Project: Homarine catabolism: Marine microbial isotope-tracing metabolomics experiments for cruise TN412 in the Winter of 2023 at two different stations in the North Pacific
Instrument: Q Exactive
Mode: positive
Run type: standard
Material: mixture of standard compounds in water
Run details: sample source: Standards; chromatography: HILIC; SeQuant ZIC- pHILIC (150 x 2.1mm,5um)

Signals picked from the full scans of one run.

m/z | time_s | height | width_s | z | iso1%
116.017 | 1283 | 2.6e4 | 68 | - | -
140.004 | 1286 | 1.9e5 | 7 | - | -
94.546 | 1286 | 7.7e4 | 14 | - | -
112.051 | 1287 | 3.9e4 | 22 | - | -
140.004 | 1295 | 1.8e5 | 7 | - | -
118.035 | 1297 | 1.9e5 | 281 | 1 | 12
116.002 | 1297 | 1.8e5 | 86 | - | -
62.061 | 1300 | 1.9e5 | 118 | - | -
94.546 | 1307 | 9.0e4 | 20 | - | -
223.096 | 1308 | 4.0e4 | 33 | - | -
135.067 | 1308 | 2.6e4 | 13 | - | -
140.004 | 1310 | 1.7e5 | 16 | - | -
111.039 | 1310 | 8.1e4 | 52 | - | -
142.004 | 1310 | 3.1e4 | 33 | - | -
172.116 | 1310 | 2.8e4 | 93 | - | -
128.954 | 1312 | 2.4e5 | 4 | - | -
110.072 | 1312 | 2.1e5 | 13 | - | -
112.087 | 1312 | 1.6e5 | 4 | - | -
111.092 | 1312 | 1.4e5 | 4 | - | -
99.056 | 1312 | 1.3e5 | 43 | - | -
122.072 | 1312 | 1.3e5 | 58 | - | -
137.082 | 1312 | 1.3e5 | 4 | - | -
95.061 | 1312 | 1.3e5 | 11 | - | -
140.082 | 1312 | 1.2e5 | 7 | - | -
126.066 | 1312 | 1.1e5 | 4 | - | -
136.087 | 1312 | 7.9e4 | 4 | - | -
154.098 | 1312 | 7.4e4 | 7 | - | -
125.082 | 1312 | 7.0e4 | 47 | - | -
109.076 | 1312 | 6.3e4 | 4 | - | -
114.067 | 1312 | 6.2e4 | 14 | - | -
127.087 | 1312 | 5.9e4 | 5 | - | -
152.082 | 1312 | 5.8e4 | 10 | - | -
128.082 | 1312 | 5.6e4 | 5 | - | -
151.098 | 1312 | 5.5e4 | 5 | - | -
166.098 | 1312 | 5.2e4 | 6 | - | -
153.077 | 1312 | 4.8e4 | 8 | - | -
108.056 | 1312 | 4.7e4 | 45 | - | -
156.077 | 1312 | 4.5e4 | 5 | - | -
179.093 | 1312 | 4.3e4 | 5 | - | -
149.082 | 1312 | 4.2e4 | 27 | - | -
